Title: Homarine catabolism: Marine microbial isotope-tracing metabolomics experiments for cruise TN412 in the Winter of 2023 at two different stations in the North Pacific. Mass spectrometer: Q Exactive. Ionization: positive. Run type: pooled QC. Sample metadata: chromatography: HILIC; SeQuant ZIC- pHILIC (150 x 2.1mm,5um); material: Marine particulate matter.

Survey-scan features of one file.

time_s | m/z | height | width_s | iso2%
96 | 295.066 | 6.0e4 | 5 | -
96 | 161.096 | 5.8e4 | 49 | -
96 | 484.899 | 5.5e4 | 11 | -
96 | 112.421 | 4.9e4 | 23 | -
96 | 303.157 | 4.6e4 | 11 | -
96 | 327.141 | 4.5e4 | 10 | -
96 | 335.978 | 4.2e4 | 14 | -
96 | 127.112 | 4.1e4 | 15 | -
96 | 354.213 | 3.8e4 | 7 | -
96 | 398.239 | 3.6e4 | 7 | -
96 | 131.086 | 3.6e4 | 7 | -
97 | 255.074 | 1.1e5 | 6 | -
97 | 328.248 | 9.5e4 | 15 | -
97 | 211.109 | 8.7e4 | 5 | -
97 | 217.107 | 8.4e4 | 8 | -
97 | 349.201 | 7.8e4 | 12 | -
97 | 373.199 | 7.2e4 | 18 | -
97 | 307.190 | 6.6e4 | 11 | -
97 | 412.270 | 6.6e4 | 28 | -
97 | 119.086 | 6.5e4 | 14 | -
97 | 95.050 | 6.4e4 | 15 | -
97 | 324.217 | 5.6e4 | 22 | -
97 | 633.849 | 3.5e4 | 5 | -
97 | 185.115 | 1.6e5 | 8 | -
97 | 293.211 | 1.4e5 | 20 | -
97 | 356.280 | 1.2e5 | 10 | -
97 | 251.185 | 1.2e5 | 11 | -
97 | 410.254 | 9.3e4 | 17 | -
97 | 208.191 | 8.3e4 | 8 | -
97 | 346.222 | 7.1e4 | 17 | -
97 | 342.153 | 6.6e4 | 13 | -
97 | 302.233 | 6.6e4 | 9 | -
97 | 233.092 | 6.3e4 | 5 | -
97 | 468.244 | 5.9e4 | 19 | -
97 | 149.060 | 5.3e4 | 6 | -
97 | 142.123 | 4.9e4 | 7 | -
97 | 129.335 | 4.6e4 | 15 | -
97 | 332.280 | 4.2e4 | 16 | -
97 | 195.138 | 3.5e4 | 7 | -
98 | 180.160 | 1.6e5 | 10 | -
98 | 370.207 | 9.5e4 | 13 | -
98 | 496.275 | 7.5e4 | 10 | -
98 | 273.167 | 6.5e4 | 13 | -
98 | 302.269 | 5.6e4 | 16 | -
98 | 408.239 | 5.2e4 | 15 | -
98 | 295.154 | 4.9e4 | 7 | -
99 | 107.071 | 1.1e5 | 11 | -
99 | 520.333 | 4.9e4 | 20 | -
99 | 247.246 | 4.5e4 | 17 | -
99 | 129.070 | 4.4e4 | 7 | -
100 | 326.233 | 1.0e5 | 12 | -
100 | 309.206 | 1.0e5 | 21 | -
100 | 97.065 | 6.5e4 | 37 | -
100 | 109.102 | 5.9e4 | 38 | -
100 | 135.081 | 4.2e4 | 9 | -
100 | 107.086 | 4.2e4 | 14 | -
100 | 133.101 | 3.8e4 | 9 | -
100 | 549.867 | 3.5e4 | 10 | -
101 | 286.201 | 4.2e4 | 7 | -
102 | 196.170 | 2.4e5 | 14 | -
102 | 171.149 | 2.1e5 | 41 | -
102 | 221.170 | 1.6e5 | 36 | -
102 | 372.223 | 1.0e5 | 8 | -
102 | 476.307 | 1.0e5 | 20 | -
102 | 73.065 | 9.0e4 | 14 | -
102 | 197.117 | 8.1e4 | 10 | -
102 | 253.143 | 7.8e4 | 11 | -
102 | 133.086 | 7.5e4 | 15 | -
102 | 281.175 | 6.1e4 | 15 | -
102 | 375.215 | 5.9e4 | 19 | -
102 | 155.107 | 5.6e4 | 24 | -
102 | 398.290 | 4.7e4 | 17 | -
102 | 95.044 | 4.2e4 | 22 | -
102 | 183.102 | 3.8e4 | 5 | -
102 | 304.285 | 3.7e4 | 12 | -
103 | 246.243 | 2.4e5 | 24 | -
103 | 432.281 | 2.0e5 | 13 | -
103 | 288.253 | 1.5e5 | 21 | -
103 | 298.201 | 1.3e5 | 13 | -
103 | 291.272 | 1.2e5 | 20 | -
103 | 149.117 | 1.1e5 | 8 | -
103 | 275.126 | 7.2e4 | 16 | -
103 | 216.196 | 6.9e4 | 12 | -
103 | 128.574 | 5.9e4 | 22 | -
103 | 303.120 | 5.4e4 | 6 | -
103 | 426.249 | 5.1e4 | 14 | -
103 | 382.222 | 3.6e4 | 8 | -
104 | 321.155 | 9.5e4 | 10 | -
105 | 93.070 | 1.7e5 | 97 | -
105 | 121.065 | 1.1e5 | 17 | -
105 | 326.196 | 1.1e5 | 14 | -
105 | 184.170 | 9.3e4 | 13 | -
105 | 308.170 | 7.2e4 | 11 | -
105 | 330.227 | 5.5e4 | 8 | -
105 | 281.139 | 5.1e4 | 10 | -
105 | 381.905 | 4.6e4 | 15 | -
106 | 99.092 | 2.5e5 | 8 | -
106 | 156.138 | 1.2e5 | 10 | -
106 | 267.123 | 5.2e4 | 12 | -
106 | 402.016 | 5.1e4 | 8 | -
106 | 144.138 | 4.8e4 | 14 | -
106 | 284.186 | 4.7e4 | 15 | -
106 | 433.284 | 4.5e4 | 10 | -
106 | 696.820 | 4.3e4 | 7 | -
106 | 289.105 | 3.2e4 | 8 | -
107 | 328.197 | 1.8e5 | 9 | -
107 | 336.202 | 5.9e4 | 6 | -
107 | 612.839 | 5.0e4 | 8 | -
107 | 393.165 | 3.9e4 | 11 | -
108 | 215.126 | 9.7e4 | 9 | -
108 | 60.065 | 6.2e4 | 56 | -
108 | 67.042 | 5.2e4 | 82 | -
108 | 313.126 | 4.9e4 | 5 | -
108 | 484.899 | 4.2e4 | 20 | -
109 | 388.254 | 2.4e5 | 14 | -
109 | 193.144 | 1.1e5 | 9 | -
109 | 194.154 | 5.3e4 | 8 | -
109 | 210.170 | 4.5e4 | 7 | -
109 | 124.041 | 4.3e4 | 13 | -
109 | 221.672 | 4.2e4 | 13 | -
109 | 270.170 | 3.8e4 | 7 | -
109 | 117.091 | 3.5e4 | 6 | -
109 | 112.051 | 3.3e4 | 8 | -
109 | 717.831 | 3.2e4 | 11 | -
110 | 171.138 | 9.0e4 | 15 | -
110 | 238.201 | 7.2e4 | 8 | -
110 | 312.181 | 6.9e4 | 14 | -
110 | 758.822 | 6.2e4 | 27 | -
110 | 422.238 | 6.0e4 | 9 | -
110 | 340.268 | 5.7e4 | 35 | -
110 | 720.775 | 4.9e4 | 22 | -
110 | 298.922 | 3.8e4 | 8 | -
110 | 117.055 | 1.2e5 | 8 | -
110 | 253.165 | 3.2e4 | 7 | -
111 | 190.108 | 3.1e5 | 4 | -
111 | 165.114 | 3.0e5 | 4 | -
111 | 99.056 | 3.0e5 | 4 | -
111 | 312.202 | 2.9e5 | 7 | -
111 | 113.071 | 2.6e5 | 5 | -
111 | 85.077 | 2.5e5 | 5 | -
111 | 128.082 | 2.2e5 | 5 | -
111 | 166.098 | 2.0e5 | 5 | -
111 | 195.124 | 1.9e5 | 5 | -
111 | 111.056 | 1.9e5 | 4 | -
111 | 232.120 | 1.7e5 | 5 | -
111 | 127.087 | 1.3e5 | 5 | -
111 | 125.108 | 9.3e4 | 17 | -
111 | 230.140 | 8.7e4 | 5 | -
111 | 257.153 | 6.8e4 | 43 | -
111 | 262.238 | 6.1e4 | 28 | -
111 | 111.081 | 5.3e4 | 14 | -
111 | 91.042 | 3.2e4 | 11 | -
112 | 289.126 | 2.5e5 | 8 | -
112 | 279.170 | 8.4e4 | 13 | -
112 | 327.201 | 6.8e4 | 16 | -
112 | 142.123 | 6.1e4 | 5 | -
112 | 248.222 | 5.7e4 | 6 | -
112 | 215.176 | 5.5e4 | 10 | -
112 | 532.297 | 4.3e4 | 7 | -
112 | 169.123 | 3.6e4 | 9 | -
113 | 291.121 | 6.5e4 | 11 | -
113 | 335.978 | 5.6e4 | 18 | -
113 | 760.794 | 4.9e4 | 8 | -
113 | 369.135 | 4.1e4 | 20 | -
113 | 389.258 | 4.1e4 | 8 | -
113 | 112.200 | 3.4e4 | 10 | -
114 | 74.061 | 1.8e5 | 23 | -
114 | 245.186 | 1.3e5 | 12 | -
114 | 314.196 | 8.0e4 | 19 | -
114 | 272.186 | 5.5e4 | 20 | -
114 | 188.027 | 5.3e4 | 14 | -
114 | 112.421 | 4.9e4 | 7 | -
114 | 297.041 | 4.5e4 | 9 | -
115 | 601.848 | 5.1e4 | 9 | -
115 | 328.233 | 5.1e4 | 6 | -
116 | 283.175 | 2.0e5 | 9 | -
116 | 313.176 | 5.4e4 | 17 | -
116 | 268.176 | 5.2e4 | 7 | -
117 | 289.249 | 2.8e5 | 9 | -
117 | 167.107 | 5.8e4 | 10 | -
117 | 180.175 | 4.2e4 | 7 | -
117 | 143.155 | 3.7e4 | 12 | -
117 | 260.186 | 3.7e4 | 8 | -
117 | 107.086 | 3.5e4 | 9 | -
118 | 266.173 | 1.3e5 | 8 | -
118 | 252.991 | 8.4e4 | 5 | -
118 | 305.157 | 6.2e4 | 10 | -
118 | 105.044 | 5.3e4 | 73 | -
118 | 862.812 | 4.1e4 | 9 | -
118 | 284.295 | 4.0e4 | 6 | -
118 | 398.886 | 3.5e4 | 9 | -
119 | 180.102 | 1.3e5 | 9 | -
119 | 284.207 | 1.1e5 | 6 | -
119 | 304.248 | 7.3e4 | 20 | -
119 | 143.107 | 5.5e4 | 4 | -
119 | 292.983 | 5.0e4 | 6 | -
119 | 241.060 | 4.9e4 | 26 | -
119 | 116.071 | 4.9e4 | 18 | -
119 | 89.080 | 4.6e4 | 8 | -
119 | 147.959 | 4.0e4 | 7 | -
119 | 400.244 | 3.5e4 | 12 | -
119 | 300.181 | 3.5e4 | 8 | -
120 | 246.207 | 2.5e5 | 15 | -
120 | 343.296 | 8.0e4 | 8 | -
120 | 342.107 | 7.0e4 | 33 | -
120 | 271.238 | 6.0e4 | 15 | -
120 | 128.574 | 5.1e4 | 27 | -
120 | 248.186 | 5.0e4 | 8 | -
120 | 286.117 | 4.4e4 | 10 | -
120 | 66.035 | 3.7e4 | 22 | -
120 | 178.086 | 3.4e4 | 7 | -
120 | 112.050 | 3.2e4 | 8 | -
121 | 256.176 | 2.9e5 | 7 | -
121 | 261.131 | 1.3e5 | 9 | -
121 | 454.347 | 6.4e4 | 14 | -
121 | 400.916 | 6.0e4 | 25 | -
121 | 112.421 | 5.7e4 | 9 | -
121 | 353.937 | 4.5e4 | 14 | -
121 | 226.905 | 3.3e4 | 11 | -
122 | 332.869 | 3.9e4 | 9 | -
122 | 213.931 | 4.5e4 | 7 | -
122 | 155.107 | 4.2e4 | 11 | -
123 | 453.344 | 2.0e5 | 19 | -
123 | 842.802 | 4.3e4 | 11 | -
123 | 292.014 | 4.2e4 | 7 | -
123 | 116.127 | 4.1e4 | 9 | -
123 | 185.115 | 3.6e4 | 7 | -
124 | 152.128 | 3.1e5 | 5 | -
124 | 135.102 | 2.8e5 | 6 | -
124 | 179.066 | 1.3e5 | 6 | -
124 | 263.142 | 4.3e4 | 7 | -
124 | 160.133 | 3.3e4 | 13 | -
125 | 117.091 | 1.7e5 | 6 | -
125 | 231.170 | 1.0e5 | 12 | -
125 | 212.074 | 5.2e4 | 16 | -
125 | 366.212 | 4.8e4 | 7 | -
125 | 117.102 | 4.5e4 | 16 | -
126 | 382.083 | 4.1e4 | 12 | -
126 | 123.947 | 3.1e4 | 5 | -
127 | 266.160 | 1.3e5 | 10 | -
127 | 275.233 | 4.2e4 | 5 | -
128 | 151.097 | 2.0e5 | 6 | -
128 | 174.113 | 1.4e5 | 7 | -
128 | 239.087 | 6.9e4 | 6 | -
128 | 124.076 | 6.7e4 | 18 | -
128 | 95.019 | 3.9e4 | 10 | -
128 | 122.097 | 3.8e4 | 61 | -
129 | 130.086 | 2.1e5 | 9 | -
129 | 94.546 | 3.9e4 | 16 | -
130 | 138.091 | 1.5e5 | 9 | -
130 | 340.259 | 1.3e5 | 14 | -
130 | 107.071 | 7.1e4 | 9 | -
130 | 177.055 | 3.7e4 | 12 | -
131 | 212.165 | 8.6e4 | 7 | -
131 | 283.139 | 4.4e4 | 5 | -
131 | 142.123 | 4.3e4 | 13 | -
131 | 391.210 | 4.1e4 | 9 | -
131 | 153.139 | 3.1e4 | 6 | -
132 | 300.165 | 6.1e4 | 5 | -
132 | 117.066 | 4.4e4 | 9 | -
133 | 307.115 | 2.0e5 | 10 | -
133 | 330.191 | 1.1e5 | 11 | -
133 | 129.102 | 5.6e4 | 7 | -
133 | 352.197 | 4.9e4 | 8 | -
133 | 215.088 | 4.1e4 | 27 | -
133 | 384.403 | 4.0e4 | 29 | -
134 | 289.128 | 1.1e5 | 6 | -
134 | 396.275 | 8.6e4 | 6 | -
134 | 351.217 | 6.1e4 | 11 | -
134 | 358.881 | 5.4e4 | 55 | -
134 | 144.102 | 5.2e4 | 12 | -
134 | 329.097 | 4.6e4 | 7 | -
134 | 297.041 | 4.2e4 | 10 | -
135 | 233.150 | 3.2e5 | 7 | -
135 | 102.092 | 3.1e5 | 92 | -
135 | 356.192 | 2.1e5 | 6 | -
135 | 84.081 | 6.4e4 | 13 | -
135 | 203.178 | 6.2e4 | 11 | -
135 | 112.051 | 5.7e4 | 18 | -
135 | 329.121 | 3.9e4 | 5 | -
136 | 110.060 | 2.3e5 | 6 | -
136 | 473.198 | 2.2e5 | 48 | -
136 | 116.017 | 7.0e4 | 14 | -
136 | 112.175 | 6.9e4 | 6 | -
136 | 228.171 | 5.7e4 | 5 | -
136 | 361.147 | 5.3e4 | 6 | -
136 | 402.016 | 5.0e4 | 22 | -
136 | 285.133 | 4.3e4 | 12 | -
136 | 233.112 | 4.2e4 | 5 | -
136 | 306.264 | 3.8e4 | 6 | -
136 | 91.042 | 3.2e4 | 18 | -
136 | 213.094 | 3.1e4 | 7 | -
137 | 196.155 | 2.8e5 | 4 | -
137 | 89.060 | 2.7e5 | 5 | -
137 | 229.107 | 2.4e5 | 4 | -
137 | 292.176 | 1.8e5 | 4 | -
137 | 261.121 | 1.5e5 | 5 | -
137 | 237.124 | 9.7e4 | 5 | -
137 | 211.097 | 8.8e4 | 4 | -
137 | 342.176 | 8.0e4 | 5 | -
137 | 269.100 | 7.5e4 | 4 | -
137 | 204.123 | 6.4e4 | 5 | -
137 | 155.107 | 5.6e4 | 5 | -
137 | 120.081 | 5.6e4 | 6 | -
137 | 264.144 | 4.6e4 | 5 | -
137 | 283.103 | 4.1e4 | 19 | -
137 | 188.128 | 4.1e4 | 8 | -
137 | 147.959 | 3.8e4 | 31 | -
138 | 455.241 | 1.0e5 | 5 | -
138 | 478.317 | 9.3e4 | 5 | -
138 | 433.258 | 8.9e4 | 7 | -
138 | 295.166 | 7.7e4 | 4 | -
138 | 127.087 | 6.9e4 | 26 | -
138 | 450.285 | 6.2e4 | 9 | -
138 | 210.113 | 6.1e4 | 5 | -
138 | 186.113 | 6.1e4 | 7 | -
138 | 232.155 | 5.7e4 | 4 | -
138 | 123.081 | 4.7e4 | 4 | -
138 | 180.102 | 4.5e4 | 7 | -
138 | 326.181 | 3.7e4 | 4 | -
138 | 195.088 | 3.6e4 | 7 | -
138 | 330.264 | 3.6e4 | 6 | -
139 | 280.176 | 3.0e5 | 5 | -
139 | 257.100 | 3.0e5 | 5 | -
139 | 206.139 | 3.0e5 | 5 | -
139 | 142.086 | 2.1e5 | 5 | -
139 | 174.113 | 1.4e5 | 11 | -
139 | 298.150 | 1.3e5 | 4 | -
139 | 203.139 | 1.2e5 | 7 | -
139 | 137.082 | 9.2e4 | 8 | -
139 | 138.066 | 7.9e4 | 7 | -
139 | 225.134 | 7.5e4 | 6 | -
139 | 82.066 | 5.8e4 | 34 | -
139 | 155.070 | 5.4e4 | 5 | -
139 | 152.071 | 4.8e4 | 6 | -
139 | 228.122 | 4.7e4 | 6 | -
139 | 166.086 | 4.7e4 | 7 | -
139 | 111.044 | 4.3e4 | 6 | -
139 | 97.065 | 4.3e4 | 6 | -
139 | 102.034 | 4.1e4 | 45 | -
139 | 154.086 | 4.0e4 | 14 | -
139 | 230.140 | 3.7e4 | 22 | -
139 | 160.097 | 3.1e4 | 12 | -
140 | 173.081 | 2.2e5 | 5 | -
140 | 252.144 | 2.1e5 | 4 | -
140 | 235.118 | 1.7e5 | 5 | -
140 | 193.095 | 8.3e4 | 19 | -
140 | 402.212 | 6.9e4 | 7 | -
140 | 149.117 | 6.1e4 | 22 | -
140 | 258.054 | 3.8e4 | 28 | -
140 | 172.097 | 3.3e4 | 23 | -
141 | 225.207 | 1.4e5 | 58 | -
141 | 202.922 | 6.9e4 | 10 | -
141 | 125.038 | 6.5e4 | 15 | -
141 | 139.018 | 5.2e4 | 15 | -
141 | 95.044 | 4.7e4 | 53 | -
141 | 162.929 | 3.8e4 | 10 | -
142 | 87.056 | 1.7e5 | 5 | -
142 | 212.033 | 1.6e5 | 239 | -
142 | 117.066 | 1.3e5 | 5 | -
142 | 128.082 | 1.1e5 | 6 | -
142 | 114.066 | 9.9e4 | 5 | -
142 | 192.123 | 9.1e4 | 9 | -
142 | 115.087 | 7.1e4 | 7 | -
142 | 62.061 | 6.8e4 | 19 | -
142 | 154.098 | 5.7e4 | 6 | -
142 | 89.108 | 5.2e4 | 72 | -
142 | 141.051 | 5.0e4 | 33 | -
142 | 156.077 | 4.3e4 | 11 | -
142 | 144.077 | 4.3e4 | 7 | -
142 | 69.045 | 4.1e4 | 11 | -
142 | 88.051 | 3.9e4 | 27 | -
142 | 129.066 | 3.9e4 | 5 | -
142 | 141.102 | 3.7e4 | 17 | -
142 | 125.071 | 2.1e5 | 16 | -
142 | 99.045 | 1.2e5 | 10 | -
142 | 120.972 | 1.0e5 | 24 | -
142 | 329.280 | 6.0e4 | 23 | -
142 | 266.160 | 4.1e4 | 15 | -
142 | 106.066 | 3.8e4 | 66 | -
142 | 268.893 | 3.5e4 | 16 | -
142 | 164.921 | 3.3e4 | 14 | -
142 | 157.097 | 3.1e4 | 8 | -
143 | 289.126 | 2.7e5 | 8 | -
143 | 249.133 | 2.3e5 | 9 | -
143 | 125.082 | 1.6e5 | 37 | -
143 | 122.007 | 8.3e4 | 33 | -
143 | 298.097 | 6.3e4 | 18 | -
144 | 312.202 | 1.3e5 | 7 | -
144 | 164.067 | 1.3e5 | 28 | -
144 | 256.059 | 8.1e4 | 67 | -
144 | 112.062 | 5.1e4 | 16 | -
144 | 82.014 | 4.6e4 | 12 | -
144 | 315.301 | 3.4e4 | 17 | -
144 | 392.288 | 3.4e4 | 13 | -
144 | 94.546 | 3.4e4 | 18 | -
145 | 115.123 | 1.4e5 | 30 | -
148 | 110.072 | 2.8e5 | 4 | -
148 | 122.072 | 2.5e5 | 4 | -
148 | 137.082 | 2.2e5 | 5 | -
